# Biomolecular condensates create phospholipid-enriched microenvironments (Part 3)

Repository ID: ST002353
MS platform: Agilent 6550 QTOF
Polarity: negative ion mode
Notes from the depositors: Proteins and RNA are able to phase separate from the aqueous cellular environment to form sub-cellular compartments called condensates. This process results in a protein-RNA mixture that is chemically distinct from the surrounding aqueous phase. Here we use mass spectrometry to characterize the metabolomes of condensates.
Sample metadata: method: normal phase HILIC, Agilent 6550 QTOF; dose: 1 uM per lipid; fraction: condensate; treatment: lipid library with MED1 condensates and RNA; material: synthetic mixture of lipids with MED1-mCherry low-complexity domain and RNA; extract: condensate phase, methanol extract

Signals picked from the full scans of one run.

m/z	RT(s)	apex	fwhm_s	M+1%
157.001	1461	1.5e4	9	-
261.074	1464	1.4e4	7	-
137.992	1465	1.9e4	93	-
289.263	1465	1.7e4	8	-
324.190	1467	1.5e4	12	-
247.094	1468	3.7e4	94	-
262.068	1468	2.7e4	100	-
289.260	1477	1.8e4	8	-
373.009	1482	1.9e4	75	-
256.978	1502	1.3e4	5	-
167.019	1507	1.8e4	55	-
152.007	1508	2.1e4	94	-
335.047	1509	2.6e4	94	-
391.008	1510	1.7e4	51	-
270.994	1510	1.1e4	26	-
233.080	1517	2.1e4	19	-
145.039	1518	1.0e4	22	-
405.024	1519	3.1e4	75	-
349.063	1522	1.9e4	53	-
406.026	1524	8.1e3	14	-
357.027	1525	1.2e4	22	-
300.986	1525	9.2e3	20	-
286.969	1528	7.2e3	13	-
164.985	1529	3.6e4	62	-
641.153	1529	9.4e3	13	-
627.137	1529	8.3e3	9	-
605.155	1529	6.7e3	18	-
163.988	1531	1.8e4	43	-
182.965	1531	6.5e3	12	-
209.992	1531	6.4e3	18	-
269.002	1531	5.8e3	4	-
179.000	1532	3.6e4	59	-
210.988	1532	7.7e3	18	-
177.005	1532	6.0e3	5	-
312.972	1532	5.8e3	6	-
178.004	1533	1.7e4	41	-
619.171	1533	8.1e3	19	-
268.012	1533	6.8e3	8	-
391.173	1533	5.7e3	19	-
160.936	1534	4.0e4	43	-
294.016	1534	5.3e3	11	-
285.011	1534	4.4e3	4	-
297.006	1535	2.1e4	22	-
295.011	1535	1.5e4	18	-
339.018	1535	8.1e3	18	-
356.171	1535	6.3e3	17	-
679.109	1535	5.3e3	12	-
283.010	1535	4.9e3	6	-
665.093	1535	4.4e3	5	-
455.006	1535	3.5e3	4	-
252.998	1536	2.6e4	21	-
296.009	1536	2.4e4	20	-
208.992	1536	2.3e4	31	-
224.007	1536	7.1e3	17	-
161.936	1536	5.6e3	17	-
370.991	1536	4.1e3	6	-
252.003	1537	2.1e4	23	-
118.035	1537	7.4e3	29	-
206.999	1537	6.9e3	18	-
165.019	1537	6.3e3	12	-
293.014	1537	6.1e3	8	-
463.181	1537	5.8e3	15	-
188.023	1537	4.9e3	4	-
311.021	1538	3.6e4	20	-
223.010	1538	2.5e4	26	-
207.995	1538	1.5e4	29	-
354.031	1538	1.4e4	19	-
225.003	1538	9.4e3	22	-
251.007	1538	9.0e3	17	-
308.035	1538	7.6e3	15	-
391.001	1538	5.9e3	15	-
352.030	1538	4.4e3	8	-
372.166	1538	4.2e3	6	-
243.990	1538	3.9e3	12	-
323.002	1538	3.7e3	9	-
280.983	1538	3.6e3	6	-
310.024	1539	4.6e4	16	-
267.014	1539	4.1e4	18	20
266.017	1539	3.7e4	17	-
309.027	1539	2.1e4	18	-
355.027	1539	1.1e4	20	-
353.033	1539	1.0e4	18	-
278.997	1539	5.7e3	8	-
204.943	1539	5.6e3	15	-
254.000	1539	5.5e3	9	-
267.087	1540	7.3e3	27	-
269.006	1540	6.9e3	14	-
281.035	1540	5.9e3	16	-
347.163	1540	5.6e3	10	-
277.999	1540	5.5e3	14	-
413.180	1540	4.2e3	4	-
146.013	1540	3.9e3	14	-
222.011	1541	1.8e4	28	-
265.025	1541	1.6e4	11	-
235.023	1541	1.4e4	17	-
191.035	1541	1.2e4	17	-
643.111	1541	6.2e3	15	-
253.106	1541	5.8e3	7	-
275.056	1541	4.9e3	12	-
312.022	1542	6.9e3	16	-
